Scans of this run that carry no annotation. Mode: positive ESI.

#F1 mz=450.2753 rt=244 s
strong (>30%): 89.0605 124.0806 133.0825 177.1110 199.1290
medium (5-30%): 80.0540 87.0451 95.0100 96.0460 99.0454 117.0721 155.0992 184.0755 189.0514 210.0932 221.1395 226.1007 227.1150 241.1332 269.0963 274.1447 299.1292 347.6583 363.0738 394.0661 412.6573 439.1413 448.2807

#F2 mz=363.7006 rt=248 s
strong (>30%): 184.0743 269.1903 363.7016
medium (5-30%): 77.0402 83.0847 86.1034 119.0479 149.0625 173.1309 185.0860 192.9966 193.0830 194.1165 200.0411 201.0849 219.1701 221.1467 227.1601 228.0366 264.0516 325.0674 331.6630 332.6805 340.6995 342.0529 349.2404 349.7305 354.6988

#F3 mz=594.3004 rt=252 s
strong (>30%): 86.0964 231.0992 367.2319
medium (5-30%): 127.0877 184.0744 197.1285 232.1013 252.1343 310.1388 368.2387 381.2136 395.2325 397.6989 409.2137 446.2035 464.2110 466.2396 563.2811 564.2838 592.3338
weak (<5%): 104.1053 143.1162 155.0825 305.9788 306.0854 330.1597 418.2118 535.2853

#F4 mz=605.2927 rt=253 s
strong (>30%): 184.0732 231.0976
medium (5-30%): 84.0797 143.0828 143.1198 167.0875 185.0720 187.0715 212.1131 212.9706 231.1717 234.1542 245.0762 255.1081 257.1288 271.0799 302.1567 305.1212 330.9668 356.1483 393.0083 426.0959 464.2222 493.5712 554.2692 560.2861 569.8237 587.5349

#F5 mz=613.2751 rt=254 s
strong (>30%): 184.0741 185.0792 255.1138 434.1945 594.3541 613.2661
medium (5-30%): 86.0823 104.1069 123.8302 129.1039 190.0625 231.0988 299.1379 304.1141 312.8304 318.1348 355.0856 412.6990 448.7022 454.1503 558.3035 572.2627 578.6821 592.2537 592.3265 603.3414 610.3286 611.2858

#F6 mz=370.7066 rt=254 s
strong (>30%): 104.1078 184.0720 361.7088 370.7100
medium (5-30%): 128.0933 130.0880 139.1178 151.0698 151.1083 160.1229 161.0093 169.0939 216.0853 219.0942 231.0976 247.9952 257.0292 258.1074 293.2104 300.1206 317.1894 325.0688 333.1042 338.6960 361.3788 362.2043 369.1518 369.1881

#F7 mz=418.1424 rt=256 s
strong (>30%): 271.0971 418.1421
medium (5-30%): 81.0439 132.0197 135.0103 136.0494 140.9926 151.0419 161.1326 181.0850 182.0874 193.0861 198.1126 225.1008 228.0622 229.0899 237.0968 240.8912 259.1488 287.1418 292.1211 299.1471 300.1568 306.9867 332.1110 356.0809 357.1310 402.1178

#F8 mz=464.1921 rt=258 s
strong (>30%): 203.0700 288.1600 464.1945
medium (5-30%): 83.0162 137.0598 138.0647 143.1237 160.0530 188.0461 204.0744 251.0924 289.1260 289.1620 347.0973 461.2142
weak (<5%): 79.0533 86.0976 112.0696 151.1031 159.1203 171.0387 186.0344 221.0677 221.9126 228.1421 313.0613 425.1394 446.3280

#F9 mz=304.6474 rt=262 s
strong (>30%): 125.0011 184.0747 189.0620
medium (5-30%): 87.0978 95.0846 104.1121 107.0770 115.0437 118.9233 136.9295 155.0414 161.0670 162.9479 163.0157 182.1234 193.0975 196.1331 202.1491 211.0710 213.0821 223.0945 236.0334 247.0907 249.1093 250.1142 264.9878 277.1104 287.1434

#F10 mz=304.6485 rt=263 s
strong (>30%): 81.0680 83.0860 86.0947 104.1070 136.9320 144.9810 156.0258 157.0168 178.9422 182.1649 184.0715 185.0800 195.1150 198.9682 205.0503 215.0952 227.0943 228.1007 235.9721 238.1048 240.1011 245.0670 246.0995 248.0938 251.0936 266.0564 296.3239 297.1559

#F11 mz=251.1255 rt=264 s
strong (>30%): 251.1289
medium (5-30%): 84.9593 100.9879 104.1080 105.0676 109.0999 116.9973 119.0504 129.0695 142.9713 147.1161 197.0206 206.0801 229.0773 234.0187 237.0831
weak (<5%): 137.0616 141.0928 146.1058 187.0345 190.8524 205.0839

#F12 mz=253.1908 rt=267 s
strong (>30%): 138.1290 253.1919
medium (5-30%): 85.0636 92.0555 94.0405 116.0686 116.9659 121.0625 123.0406 125.0954 128.0350 134.0953 136.9351 138.1082 139.1328 145.1044 149.0714 151.0114 160.0131 190.1627 203.1450 218.1487 224.1308 228.1221 237.1669 240.0816 247.9729 250.1507

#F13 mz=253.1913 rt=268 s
strong (>30%): 138.1277 253.1927
medium (5-30%): 79.0580 83.0835 98.0583 116.0720 123.0794 126.0584 133.0987 137.0556 139.1339 166.0897 175.1151 177.0346 177.1674 187.0076 190.1610 192.1651 193.0493 195.1000 216.1261 251.1239
weak (<5%): 86.0958 99.0647 159.1044 161.1030 165.0851 196.0555

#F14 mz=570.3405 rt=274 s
strong (>30%): 184.0736 568.3245 570.3394
medium (5-30%): 86.0974 104.1078 105.1097 125.0016 132.0991 208.9326 400.9796 491.1354 499.5500 534.3198 535.3240 538.9944 550.3069 552.3330 553.3228
weak (<5%): 101.0788 121.1036 226.9353 253.1924 328.1931 412.1760 414.2214 446.0984 464.2438 490.1043

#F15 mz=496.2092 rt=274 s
strong (>30%): 303.1349
medium (5-30%): 135.0825 144.0825 177.1098 184.0839 184.9546 203.0342 219.1086 226.1129 228.0915 243.1122 267.0905 267.1125 272.0402 276.9933 286.1230 301.1158 303.0996 304.1442 373.1258 382.1822 390.9509 412.1141 431.0688 480.1010 492.5921 493.1702 494.1004

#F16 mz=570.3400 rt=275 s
strong (>30%): 104.1069 184.0733 568.3223 570.3390
medium (5-30%): 124.9988 185.0750 412.2030 446.1026 534.3192 552.3250 553.3359 567.2491
weak (<5%): 86.0948 167.1054 234.9668 270.1258 294.1775 310.9665 411.1272 434.1822 436.1907 452.2393 462.5190 469.1326 484.4742 508.2731 535.3201 567.7892

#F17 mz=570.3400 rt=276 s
strong (>30%): 104.1065 184.0721 568.3258 570.3405
medium (5-30%): 124.9998 412.2112 452.2407 510.2953 552.3346
weak (<5%): 84.0811 86.0949 105.1109 130.0479 237.0774 300.2507 307.9830 311.2010 324.1717 408.8441 435.1625 459.0128 460.9807 488.5258 500.2248 531.2813 540.6315 543.4713 551.1873

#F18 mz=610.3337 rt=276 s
strong (>30%): 184.0751
medium (5-30%): 88.0409 104.1102 125.0009 126.0576 128.0622 133.1031 177.1468 184.0205 206.1166 244.1567 271.0516 285.0973 289.0424 297.1407 319.1256 354.4347 383.0327 487.2574 503.1397 519.7742 553.6686 561.0438 574.3297 590.3024 593.5222 608.3270 610.3292

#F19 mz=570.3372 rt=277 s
strong (>30%): 104.1070 184.0748 568.3266 570.3397
medium (5-30%): 86.0921 125.0012 139.0797 185.1325 230.1552 305.0397 355.1701 373.2596 408.1951 412.2144 413.2096 452.2460 501.0697 510.2841 511.2030 517.7989 532.2991 534.3255 552.3339 553.3513 567.2985
weak (<5%): 179.0573 311.1445 544.2913

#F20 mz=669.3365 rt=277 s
strong (>30%): 104.1067 184.0739 669.3395
medium (5-30%): 110.0689 124.9947 183.1508 191.0405 200.0657 244.9606 249.1463 258.1131 281.0853 293.2125 327.1900 375.7926 382.2017 383.4664 409.1285 426.1390 432.2571 504.1087 507.0502 522.3078 568.2339 570.2455 587.3282 592.9518 618.6777

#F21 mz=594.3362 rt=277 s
strong (>30%): 184.0738 594.3347
medium (5-30%): 104.1059 105.1103 130.1130 185.0738 186.0697 211.1271 238.1229 299.1267 352.4098 359.1214 406.1713 409.2543 445.1801 505.2029 574.3231 576.3331 578.3372 591.3229 592.3164 592.6553
weak (<5%): 149.1320 183.1516 235.1246 417.2773 448.1410 474.8016

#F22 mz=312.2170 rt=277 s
strong (>30%): 80.0472 91.0532 102.0872 114.0668 119.0844 131.0763 149.0927 157.1297 179.0217 181.0835 184.0723 195.1826 196.1133 202.0775 222.9391 223.0943 242.0793 247.0741 247.1561 251.1227 269.1303 272.0504 282.1002 286.0851 287.1418 297.1150 301.1086 310.1274

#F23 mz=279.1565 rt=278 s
strong (>30%): 279.1542
medium (5-30%): 81.0706 84.9602 115.0783 131.0884 137.1324 149.0156 156.9977 163.0737 165.0918 174.1283 185.1023 185.9210 186.0193 208.0745 209.0802 211.1412 215.0149 219.0155 219.1011 221.1123 233.1047 235.0108 243.1071 255.2115 256.9033 261.1394 263.0437

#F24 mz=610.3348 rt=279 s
strong (>30%): 184.0722 610.3400
medium (5-30%): 104.1101 125.0008 165.0230 166.0639 185.0745 193.0839 199.0139 200.1068 213.1190 223.1338 240.0947 255.1299 279.9993 316.9975 372.0067 415.1087 438.9472 474.9901 488.1598 509.0928 527.2518 534.7269 560.4985 568.1986 592.3240 608.3232

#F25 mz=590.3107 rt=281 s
strong (>30%): 104.1075 184.0735 590.3163
medium (5-30%): 84.0798 119.0113 124.0488 124.9995 158.0643 166.0624 173.0943 183.0613 187.0754 201.0955 215.1538 232.1248 234.9497 256.8297 263.1335 282.1771 326.1484 327.2068 331.1674 365.1573 413.1915 428.2253 576.3267 587.2615 588.2932

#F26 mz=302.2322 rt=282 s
strong (>30%): 85.0292 302.2352
medium (5-30%): 86.0976 93.0707 101.0614 129.0739 131.0014 131.0160 133.1019 137.0566 149.9413 156.1092 157.1005 159.1188 164.1464 170.0573 173.0711 177.0919 187.1136 196.0364 202.1159 216.0950 235.9664 241.0707 243.1658 281.0562 285.1350 285.1817

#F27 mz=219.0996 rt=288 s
strong (>30%): 219.1007
medium (5-30%): 98.9862 128.9901 133.0329 154.1274 162.1038 164.1088 165.0898 176.1528 177.1337 184.9890 188.0743 189.1297 189.9975 193.0805 196.0638 201.0620 204.1228 212.9539 217.0772

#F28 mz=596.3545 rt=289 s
strong (>30%): 184.0745 596.3549
medium (5-30%): 86.0977 104.1055 124.9996 185.0773 420.2231 438.2277 478.2596 558.3338 561.3408 576.3378 579.3508 593.3367 594.3420
weak (<5%): 102.0565 137.0423 165.0624 184.9921 217.0784 218.9790 225.1476 328.1607 341.1169 388.7304 408.2036 476.2348 578.3505

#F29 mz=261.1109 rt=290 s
strong (>30%): 109.1043 261.1126
medium (5-30%): 110.0751 133.1032 139.1053 141.0232 145.0093 145.0627 157.0687 168.9609 169.1167 173.0087 183.1028 184.0705 186.1035 189.0147 197.1148 197.1494 199.0969 202.0946 206.2074 219.1039 229.0818 237.0013 243.1463 245.1121 252.1459 254.1298

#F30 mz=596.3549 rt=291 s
strong (>30%): 104.1071 184.0729 596.3525
medium (5-30%): 125.0014 185.0777 558.3228 560.3358 575.3337 576.3215 578.3475 593.3202 594.3434
weak (<5%): 86.0951 141.0896 162.9946 175.0664 190.0897 195.1392 197.0516 240.0883 286.0974 358.8114 369.1389 377.1972 436.2130 438.2306 488.2715 549.9925

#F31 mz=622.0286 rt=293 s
strong (>30%): 622.0278
medium (5-30%): 184.0728 248.9194 288.9301 413.9763 477.9898 540.0095 558.0187 619.3377
weak (<5%): 168.9670 212.9136 227.9281 228.9107 229.9214 239.1761 245.9389 269.9313 271.9268 275.0958 289.9415 290.0134 290.9315 321.2599 331.9539 432.3077 455.9933 541.0121 581.2222

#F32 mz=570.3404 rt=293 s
strong (>30%): 184.0725 570.3417
medium (5-30%): 104.1066 110.0700 176.1202 185.0743 185.9467 204.1236 225.0246 296.1237 345.1570 357.0330 382.1484 412.1979 416.1432 444.8398 453.4622 475.0689 506.1556 524.5314 550.3063 552.3321 568.3159
weak (<5%): 87.0564 152.9825 168.0904 312.1426 325.1640

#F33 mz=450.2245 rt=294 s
strong (>30%): 104.1086 184.0697 450.2234
medium (5-30%): 110.0709 121.0679 158.0216 159.1151 166.0679 168.9554 170.1018 173.1024 180.9818 189.0485 193.1274 200.0926 200.9535 209.0868 235.1374 237.0448 243.0781 263.1838 268.1357 276.9254 295.1115 301.0831 309.0820 311.9568 373.1690

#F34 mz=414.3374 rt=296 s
strong (>30%): 414.3357
medium (5-30%): 147.1195 257.2284
weak (<5%): 81.0692 119.1626 131.0792 139.0757 140.0738 149.1159 160.9915 161.1357 161.9835 171.1024 185.0848 203.0469 210.0302 215.0397 222.1197 226.0712 229.1187 236.9608 241.0618 245.0224 249.0401 255.1000 261.0646 282.0668 295.2485

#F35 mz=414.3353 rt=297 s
strong (>30%): 414.3351
medium (5-30%): 119.0838 126.0311 137.1013 150.1019 159.1161 165.0916 176.9772 177.1136 183.0050 183.8555 189.0158 195.0787 202.9641 217.1595 296.1649 321.1794 329.0978 330.2060 335.1203 367.1729 370.1543 370.8718 377.1909 393.9165 394.1956 412.2776 412.7383

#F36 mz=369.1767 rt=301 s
strong (>30%): 197.1349 253.1974
medium (5-30%): 75.9336 81.0681 101.0610 106.0698 107.0876 117.0728 123.0790 131.0827 143.0848 145.1025 159.1198 180.1041 198.1393 213.1634 223.1063 225.1596 229.1424 235.0860 237.1051 238.1661 254.2005 271.2085 290.0854 350.2627 351.2360 352.1722

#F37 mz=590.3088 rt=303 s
strong (>30%): 104.1079 184.0738 590.3135
medium (5-30%): 125.0018 136.9243 156.1343 159.1144 184.0429 190.9526 195.0293 197.1273 216.0729 217.0874 221.0928 248.9564 253.1413 315.1298 380.9658 443.1461 502.1880 557.0109 571.3419 572.2808 574.3199 576.3332 587.2943 587.3375 588.2866

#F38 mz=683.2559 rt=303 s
strong (>30%): 333.1433 529.2073 683.2637
medium (5-30%): 160.0720 190.0858 216.1038 217.0975 229.0996 231.1140 271.1109 271.2036 299.1017 315.0977 317.1093 333.1139 334.1514 461.1537 479.1649 511.1909 512.1923 530.2040 547.2198 606.2267 629.2222 630.2299 647.2373 649.2501 665.2363

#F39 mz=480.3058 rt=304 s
strong (>30%): 480.3088
medium (5-30%): 82.0463 93.0716 109.0746 109.1049 110.0671 146.0800 151.0764 163.0744 206.0918 219.0942 239.1401 243.2151 247.0727 289.1816 307.1962 321.1214 322.9739 350.1779 384.0292 404.8629 407.2870 434.2923 435.3156 464.2610 475.6795 477.2358 478.2278

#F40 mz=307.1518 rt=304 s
strong (>30%): 151.0780 307.1534
medium (5-30%): 90.0208 93.0701 123.0860 125.0004 151.1328 152.0788 161.0280 163.0783 184.0749 189.0288 192.1126 197.0599 201.0074 207.0478 207.1419 241.0426 245.1109 247.1321 254.1591 256.0826 261.0824 271.1732 277.2074 282.9042 283.0930 289.1790

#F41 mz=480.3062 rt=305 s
strong (>30%): 151.0748 480.3077
medium (5-30%): 126.0239 141.0158 144.9435 151.1143 159.1123 184.0705 219.1063 221.1067 229.0763 237.1387 247.0901 261.1101 277.1644 291.0882 310.0928 311.1973 318.1326 329.1296 341.6545 349.1187 385.1241 393.1462 418.2747 425.2298 434.3104 478.2473

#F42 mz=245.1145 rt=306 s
strong (>30%): 226.1803
medium (5-30%): 84.9592 95.0880 109.0482 142.1207 163.1473 164.1533 169.0200 172.0941 175.0654 177.0560 180.1730 181.1579 182.1651 183.1437 187.1709 203.1003 205.1011 208.1651 221.0115 222.0516 226.1315 227.1858 245.1152
weak (<5%): 85.0624 125.9944 144.9794 173.1310

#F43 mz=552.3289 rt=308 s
strong (>30%): 184.0716 552.3349
medium (5-30%): 104.1083 124.9982 139.0932 185.0761 241.1345 466.0228 466.7464 534.3135 550.3101
weak (<5%): 109.0995 144.0850 205.0925 211.1374 231.1140 309.1724 316.9082 355.2306 367.1545 443.1349 447.5351 466.1743 473.0192 493.1021 526.9987 532.3141 533.2891

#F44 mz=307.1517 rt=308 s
strong (>30%): 307.1498
medium (5-30%): 83.0861 105.0729 145.1034 151.0699 157.1227 168.0641 169.0839 179.1057 187.0232 193.1004 195.0171 203.0994 210.9459 217.1175 221.0353 223.1193 224.0935 241.1261 245.0962 247.3071 249.0530 253.0783 277.2228 291.2199 296.0256 299.1465 305.1281

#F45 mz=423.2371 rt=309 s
strong (>30%): 421.2251 423.2334
medium (5-30%): 86.0954 87.0822 108.0894 128.0604 136.0852 141.0616 142.1602 147.0797 149.0989 155.1061 179.0356 191.0703 198.8751 208.9229 223.0268 223.9632 228.0184 247.9554 259.1318 260.0552 265.1687 289.1732 291.1215 291.9699 296.1379 406.2448

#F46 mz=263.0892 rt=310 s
strong (>30%): 263.0912
medium (5-30%): 115.0757 124.0757 135.1167 137.0863 139.0413 144.0733 161.0589 169.1021 172.0141 181.0925 189.0907 196.0623 205.1570 208.1328 209.1122 209.1489 216.0536 221.8757 224.0954 229.1272 232.1627 245.0754 245.1088 252.1087 253.0620 261.0943
weak (<5%): 83.0876

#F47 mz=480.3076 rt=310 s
strong (>30%): 181.0855 223.0961 480.3113
medium (5-30%): 139.0397 156.0746 177.0906 224.1035 241.1062 434.3027 478.2415
weak (<5%): 83.0461 139.1156 146.0606 147.0822 153.0554 182.0891 183.0952 242.1119 259.0440 272.1679 289.2094 345.1564 397.0800 435.3025 436.3087 468.2783 477.2679 478.1888

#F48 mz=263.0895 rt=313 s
strong (>30%): 263.0872
medium (5-30%): 98.0972 131.0884 133.0981 135.0763 138.0209 149.9932 150.0621 158.1182 179.0024 188.0871 191.1122 198.9666 202.0904 211.0254 212.0888 220.1735 229.0441 241.0547 241.0881 245.0762 251.0543
weak (<5%): 97.0666 203.0969 204.0908 226.0328

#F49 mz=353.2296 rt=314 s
strong (>30%): 353.2299
medium (5-30%): 79.0541 83.0220 97.0665 105.0683 109.1024 113.0959 115.0764 119.0856 130.0850 137.0593 150.9190 155.1038 165.0588 166.0595 181.0846 184.0751 185.0971 187.1209 193.0590 201.0782 219.2127 227.0229 285.0741 309.2096 311.2015 329.1942 342.6650

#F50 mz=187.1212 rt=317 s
strong (>30%): 163.0054 187.1225
medium (5-30%): 84.9609 88.9690 100.9878 109.1043 113.9649 114.0987 119.0860 125.9806 127.1149 136.9539 137.0957 141.9570 147.0634 147.1182 155.1095 162.9777 181.0094 181.0399 181.1274
weak (<5%): 91.0473

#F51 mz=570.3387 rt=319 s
strong (>30%): 184.0731 570.3442
medium (5-30%): 104.1049 110.0701 124.9985 181.1062 185.0751 274.2203 391.2438 467.7463 515.2436 552.3193
weak (<5%): 84.0800 87.1003 123.9985 181.0757 213.1541 229.9377 232.9751 289.2186 377.1679 379.1063 381.3295 418.2341 477.0847 514.0293 520.5879 556.3025

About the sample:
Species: Homo sapiens
Mass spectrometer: maXis 4G
Preparation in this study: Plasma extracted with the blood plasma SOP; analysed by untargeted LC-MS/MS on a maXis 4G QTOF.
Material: blood plasma
Clinical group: healthy
Dataset: Nobel twin study blood plasma
